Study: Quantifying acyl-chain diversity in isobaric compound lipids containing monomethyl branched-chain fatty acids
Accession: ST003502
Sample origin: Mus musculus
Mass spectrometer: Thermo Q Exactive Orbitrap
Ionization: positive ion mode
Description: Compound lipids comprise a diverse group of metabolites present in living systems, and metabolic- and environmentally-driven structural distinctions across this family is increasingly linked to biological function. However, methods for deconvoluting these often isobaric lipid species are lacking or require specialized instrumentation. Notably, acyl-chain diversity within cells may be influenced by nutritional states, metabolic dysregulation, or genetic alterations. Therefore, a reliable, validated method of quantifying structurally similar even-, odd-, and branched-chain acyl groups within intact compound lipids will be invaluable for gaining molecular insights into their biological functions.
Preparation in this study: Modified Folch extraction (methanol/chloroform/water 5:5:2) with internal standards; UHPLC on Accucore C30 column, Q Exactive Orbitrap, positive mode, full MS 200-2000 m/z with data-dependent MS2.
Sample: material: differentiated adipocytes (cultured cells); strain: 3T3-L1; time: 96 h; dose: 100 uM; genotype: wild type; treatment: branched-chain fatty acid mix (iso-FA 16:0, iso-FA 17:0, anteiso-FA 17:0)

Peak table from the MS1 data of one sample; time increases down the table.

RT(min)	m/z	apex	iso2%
2.69	974.6717	2.3e6	-
2.69	624.4405	2.3e6	-
2.69	741.5151	2.2e6	-
2.69	787.2120	2.1e6	-
2.69	791.8830	2.1e6	-
2.69	945.6554	1.9e6	-
2.69	816.5635	1.8e6	-
2.69	720.0034	1.8e6	-
2.69	553.7245	1.7e6	-
2.69	996.6889	1.6e6	-
2.69	793.0504	1.6e6	-
2.69	821.2344	1.6e6	-
2.69	1018.7015	1.6e6	-
2.69	595.1670	1.5e6	-
2.69	646.9554	1.5e6	-
2.69	989.6840	1.5e6	-
2.69	825.9054	1.5e6	-
2.69	573.1536	1.4e6	-
2.69	860.2620	1.4e6	-
2.69	584.4093	1.4e6	-
2.69	1077.2410	1.3e6	-
2.69	594.9166	1.3e6	-
2.69	1047.7218	1.2e6	-
2.69	657.2078	1.2e6	-
2.69	627.9378	1.2e6	-
2.69	598.9191	1.2e6	-
2.69	584.1607	1.1e6	-
2.69	1069.7340	1.1e6	-
2.69	855.2572	1.0e6	-
2.69	620.6841	1.0e6	-
2.69	549.3866	9.6e5	-
2.69	576.9049	8.8e5	-
2.69	547.3874	8.3e5	-
2.70	828.5775	3.4e6	-
2.70	726.5097	3.4e6	-
2.70	879.6112	3.4e6	-
2.70	728.5092	3.3e6	-
2.70	607.0942	3.2e6	-
2.70	743.1847	3.1e6	-
2.70	592.4186	3.0e6	-
2.70	777.2071	2.9e6	-
2.70	901.6244	2.9e6	-
2.70	573.0716	2.8e6	-
2.70	799.5568	2.6e6	-
2.70	747.8565	2.5e6	-
2.70	762.8662	2.5e6	-
2.70	952.6582	2.4e6	-
2.70	587.7467	2.3e6	-
2.70	558.3976	2.3e6	-
2.70	930.6464	2.2e6	-
2.70	822.0715	2.0e6	-
2.70	938.6505	2.0e6	-
2.70	981.6796	1.9e6	-
2.70	749.0243	1.9e6	-
2.70	1003.6927	1.8e6	-
2.70	1025.7061	1.7e6	-
2.70	675.9762	1.5e6	-
2.70	796.5543	1.5e6	-
2.70	811.2298	1.4e6	-
2.70	1054.7279	1.4e6	-
2.70	845.5865	1.3e6	-
2.70	551.3946	1.3e6	-
2.70	598.6711	1.3e6	-
2.70	539.0488	1.2e6	-
2.70	574.4156	1.1e6	-
2.70	602.9306	1.0e6	-
2.70	1062.7307	9.7e5	-
2.70	1083.7475	8.9e5	-
2.72	755.5301	3.4e6	-
2.72	699.1584	3.3e6	-
2.72	611.7662	3.2e6	-
2.72	713.8337	3.2e6	-
2.72	857.5982	3.0e6	-
2.72	908.6323	2.8e6	-
2.72	577.7434	2.7e6	-
2.72	778.0450	2.6e6	-
2.72	543.7210	2.3e6	-
2.72	653.4626	2.3e6	-
2.72	959.6665	2.1e6	-
2.72	782.2132	1.6e6	-
2.72	1010.7006	1.4e6	-
2.72	1032.7142	1.4e6	-
2.72	1039.7209	9.9e5	-
2.72	1061.7342	9.1e5	-
2.73	631.1134	3.3e6	-
2.73	733.1811	2.2e6	-
2.73	704.9982	1.9e6	-
2.73	752.5282	1.7e6	-
2.73	988.6879	1.6e6	-
2.73	767.2036	1.5e6	-
2.73	1017.7089	1.3e6	-
2.73	801.2262	9.3e5	-
2.75	413.2656	3.5e6	-
2.75	650.4607	3.4e6	-
2.75	784.5512	3.3e6	-
2.75	886.6193	3.1e6	-
2.75	597.0906	2.9e6	-
2.75	682.4837	2.9e6	-
2.75	915.6406	2.8e6	-
2.75	226.1799	2.7e6	-
2.75	734.0195	2.7e6	-
2.75	718.8404	2.5e6	-
2.75	529.3809	2.4e6	-
2.75	937.6534	2.2e6	-
2.75	563.0683	2.2e6	-
2.75	966.6745	2.0e6	-
2.75	548.3932	1.9e6	-
2.75	944.6611	1.7e6	-
2.75	737.8530	1.7e6	-
2.75	995.6953	1.2e6	-
2.75	413.2112	1.2e6	-
2.75	786.5502	9.8e5	-
2.75	403.2926	5.8e5	-
2.75	271.1509	5.2e5	-
2.76	813.5724	3.6e6	-
2.76	616.4401	3.5e6	-
2.76	711.5045	3.4e6	-
2.76	684.4833	3.3e6	-
2.76	842.5935	3.0e6	-
2.76	582.4155	2.8e6	-
2.76	635.7855	2.8e6	-
2.76	703.8307	2.7e6	-
2.76	601.7629	2.6e6	-
2.76	893.6273	2.6e6	-
2.76	669.8079	2.5e6	-
2.76	567.7404	2.1e6	-
2.76	609.4362	2.1e6	-
2.76	660.9721	1.7e6	-
2.76	580.4138	1.5e6	-
2.76	631.9514	1.2e6	-
2.76	529.0456	1.2e6	-
2.76	973.6819	9.6e5	-
2.76	381.3106	9.3e5	-
2.76	757.2003	9.0e5	-
2.76	309.2266	8.7e5	-
2.76	244.1904	7.3e5	-
2.76	1046.7296	7.2e5	-
2.76	500.3614	7.2e5	-
2.76	558.9050	7.1e5	-
2.76	524.3215	7.0e5	-
2.76	251.1851	6.2e5	-
2.76	281.1953	5.6e5	-
2.76	528.3746	5.6e5	-
2.78	740.5253	3.4e6	-
2.78	871.6145	2.5e6	-
2.78	655.1328	2.5e6	-
2.78	689.1552	2.1e6	-
2.78	621.1099	2.1e6	-
2.78	922.6481	1.7e6	-
2.78	708.5023	1.5e6	-
2.78	723.1776	1.5e6	-
2.78	533.7181	1.4e6	-
2.78	425.3103	1.4e6	-
2.78	391.2295	1.3e6	-
2.78	406.3522	1.1e6	-
2.78	428.3214	1.0e6	-
2.78	587.9254	8.8e5	-
2.78	771.8759	8.3e5	-
2.78	507.3684	7.7e5	-
2.78	382.2792	6.0e5	-
2.78	444.3164	5.6e5	-
2.79	820.5803	3.2e6	-
2.79	587.0876	2.1e6	-
2.79	640.4576	1.8e6	-
2.79	674.8144	1.8e6	-
2.79	900.6358	1.6e6	-
2.79	519.0424	1.0e6	-
2.79	514.3740	9.3e5	-
2.79	301.0747	8.6e5	-
2.79	536.3897	8.5e5	-
2.79	742.5253	8.4e5	-
2.79	207.0987	8.4e5	-
2.79	370.2794	6.8e5	-
2.79	447.2921	6.6e5	-
2.79	1003.2056	6.6e5	-
2.79	720.0175	4.9e5	-
2.80	769.5466	3.2e6	-
2.80	667.4787	2.7e6	-
2.80	798.5672	2.7e6	-
2.80	329.1927	2.4e6	-
2.80	638.4576	2.3e6	-
2.80	849.6013	2.2e6	-
2.80	362.3259	2.2e6	-
2.80	606.4349	1.9e6	-
2.80	553.0650	1.9e6	-
2.80	367.2685	1.7e6	-
2.80	384.2950	1.7e6	-
2.80	625.7822	1.4e6	-
2.80	565.4109	1.2e6	-
2.80	587.7569	1.1e6	-
2.80	951.6694	1.1e6	-
2.80	387.1798	1.1e6	-
2.80	693.8275	1.0e6	-
2.80	253.1404	1.0e6	-
2.80	485.3552	7.8e5	-
2.80	713.5097	6.5e5	-
2.80	412.2900	6.3e5	-
2.80	980.6909	5.3e5	-
2.82	645.4652	3.4e6	-
2.82	747.5334	3.1e6	-
2.82	696.4995	2.9e6	-
2.82	572.4159	1.7e6	-
2.82	827.5887	1.7e6	-
2.82	591.7599	1.3e6	-
2.82	538.3896	1.3e6	-
2.82	616.9470	1.3e6	-
2.82	659.8046	1.1e6	-
2.82	486.3629	1.0e6	-
2.82	929.6569	9.4e5	-
2.82	241.1404	5.3e5	-
2.82	727.8501	5.2e5	-
2.82	284.1543	5.1e5	-
2.82	504.3670	4.6e5	-
2.83	373.2190	3.5e6	-
2.83	776.5545	2.3e6	-
2.83	419.2607	1.3e6	-
2.83	679.1521	6.7e5	-
2.83	299.1822	6.0e5	-
2.83	433.2763	5.6e5	-
2.83	762.2071	5.2e5	-
2.83	265.2007	3.3e5	-
2.85	725.5207	2.5e6	-
2.85	674.4823	2.3e6	-
2.85	387.2345	2.0e6	-
2.85	293.1085	1.7e6	-
2.85	594.4317	1.6e6	-
2.85	543.3972	1.5e6	-
2.85	878.6224	1.5e6	-
2.85	343.2084	1.2e6	-
2.85	694.1619	1.2e6	-
2.85	432.2377	1.1e6	-
2.85	557.7372	1.0e6	-
2.85	697.5045	9.4e5	-
2.85	577.0846	9.3e5	-
2.85	611.1072	8.5e5	-
2.85	907.6434	8.1e5	-
2.85	645.1296	7.6e5	-
2.85	470.3324	5.8e5	-
2.85	958.6781	4.7e5	-
2.85	536.8919	4.4e5	-
2.85	1010.7162	3.8e5	-
2.85	624.4562	3.5e5	-
2.85	377.2140	3.4e5	-
2.85	279.1068	3.2e5	-
2.86	318.2999	2.4e6	-
2.86	754.5415	1.8e6	-
2.86	805.5755	1.6e6	-
2.86	856.6097	1.2e6	-
2.86	483.3526	8.3e5	-
2.86	405.2451	7.8e5	-
2.86	543.0617	7.1e5	-
2.86	524.0487	6.8e5	-
2.86	340.2690	6.2e5	-
2.86	572.9209	6.1e5	-
2.86	664.4777	5.6e5	-
2.86	357.2239	5.3e5	-
2.88	304.2995	1.2e6	-
2.88	228.1957	8.2e5	-
2.88	630.7887	5.6e5	-
2.88	352.1821	5.2e5	-
2.88	543.8996	4.5e5	-
2.88	311.1824	4.3e5	-
2.88	936.6643	3.8e5	-
2.88	325.2482	3.7e5	-
2.88	698.8340	3.7e5	-
2.89	623.4526	1.9e6	-
2.89	398.3108	9.2e5	-
2.89	297.1666	9.0e5	-
2.89	544.4059	8.5e5	-
2.89	596.4319	7.3e5	-
2.89	885.6307	6.9e5	-
2.89	323.2424	4.9e5	-
2.89	492.3634	4.1e5	-
2.89	433.2415	3.6e5	-
2.89	615.7789	3.5e5	-
2.89	426.3054	3.4e5	-
2.89	464.3730	3.4e5	-
2.89	649.8016	3.3e5	-
2.90	703.5074	2.1e6	-
2.90	732.5233	1.2e6	-
2.90	834.5965	8.5e5	-
2.90	687.3892	3.6e5	-
2.92	783.5628	1.2e6	-
2.92	521.3843	5.7e5	-
2.92	562.4088	5.3e5	-
2.92	528.7210	4.4e5	-
2.92	259.1245	4.1e5	-
2.93	436.3418	3.2e6	-
2.93	652.4735	1.6e6	-
2.93	681.4947	1.5e6	-
2.93	601.4395	1.3e6	-
2.93	812.5845	5.9e5	-
2.93	412.3265	4.6e5	-
2.93	581.7561	4.5e5	-
2.93	401.2504	3.9e5	-
2.93	279.0770	3.3e5	-
2.95	616.4633	2.4e6	-
2.95	274.2738	1.5e6	-
2.95	630.4599	1.3e6	-
2.95	761.5495	8.9e5	-
2.95	550.4056	7.3e5	-
2.95	456.3526	6.9e5	-
2.95	354.2846	5.8e5	-
2.95	415.2111	5.0e5	-
2.95	863.6171	4.7e5	-
2.95	791.0725	3.4e5	-
2.95	841.6062	3.2e5	-
2.95	872.6078	3.0e5	-
2.96	579.4266	7.3e5	-
2.96	460.2689	5.5e5	-
2.96	739.5376	5.1e5	-
2.96	337.2582	4.1e5	-
2.98	674.5067	1.4e6	-
2.98	659.4815	9.8e5	-
2.98	710.5159	8.5e5	-
2.98	654.4211	8.3e5	-
2.98	296.2581	7.2e5	-
2.98	499.3712	3.8e5	-
2.98	477.3798	3.7e5	-
2.99	514.3951	3.9e5	-
3.01	528.3908	4.1e5	-
3.01	442.3164	4.0e5	-
3.01	740.0383	3.8e5	-
3.02	288.2893	1.7e6	-
3.02	339.1539	5.0e5	-
3.02	378.3210	4.4e5	-
3.02	790.5900	4.3e5	-
3.03	688.5019	4.5e5	-
3.05	432.2507	4.1e5	-
3.05	401.1243	3.0e5	-
3.06	334.2947	7.0e5	-
3.06	608.4477	6.5e5	-
3.06	714.1694	3.8e5	-
3.06	230.2477	3.5e5	-
3.08	301.2846	1.7e6	-
3.08	361.3421	6.0e5	-
3.08	762.5369	5.1e5	-
3.08	557.4134	4.1e5	-
3.08	637.4687	3.7e5	-
3.08	359.3264	3.4e5	-
3.09	470.3683	3.0e5	-
3.11	850.7846	3.8e5	-
3.11	848.7696	3.7e5	-
3.11	822.7536	3.2e5	-
3.14	290.2686	4.1e5	-
3.15	732.5518	2.4e6	-
3.15	760.5845	2.2e6	-
3.15	338.2663	6.7e5	-
3.17	298.2738	6.9e5	-
3.17	316.2844	5.0e5	-
3.17	452.3216	3.7e5	-
3.22	760.5850	3.1e5	-
3.22	360.3107	4.4e5	-
3.25	624.4108	5.0e5	-
3.32	332.3310	1.2e6	-
3.35	732.5547	7.7e5	19
3.35	760.5853	5.9e5	-
3.35	746.5705	3.4e5	-
3.45	388.2118	4.4e5	-
3.73	399.2505	3.2e5	-
3.83	542.3244	3.2e5	-
3.86	279.0933	6.2e5	-
3.87	316.3209	3.1e5	-
3.89	211.1093	6.8e5	-
3.96	329.3161	5.2e5	-
4.40	516.3060	3.1e5	-
4.54	568.3398	3.3e5	-
4.77	452.2770	3.4e5	-
4.85	544.3398	8.9e5	-
5.04	330.3363	2.3e6	2
5.04	520.3398	6.5e5	-
5.12	280.2633	1.3e6	-
5.13	343.3315	1.5e6	-
5.16	298.2738	1.5e6	-
5.16	320.2557	3.9e5	-
5.16	502.2926	3.7e5	-
5.16	344.3350	3.3e5	-
5.60	508.3398	1.6e6	-
5.60	530.2878	4.5e5	-
5.79	279.0933	3.2e5	-
6.15	283.2241	2.8e6	-
6.15	551.4452	5.7e5	6
6.15	605.4296	3.2e5	-
6.17	346.1978	3.0e5	-
6.19	345.1944	1.7e6	-
6.19	413.1819	4.9e5	-
6.19	367.1763	3.1e5	-
6.26	413.2658	9.1e5	-
6.39	284.2273	4.0e5	-
6.60	346.3311	7.7e5	-
6.99	522.3553	2.6e6	-
7.16	496.3395	1.7e6	-
7.22	497.3428	4.4e5	-
7.52	272.2579	8.2e5	-
7.62	220.1819	7.6e5	-
7.67	219.1738	2.4e6	-
7.70	529.3988	3.3e5	-
7.78	637.3046	1.9e6	-
7.78	654.3312	1.3e6	-
7.78	724.4093	6.6e5	11
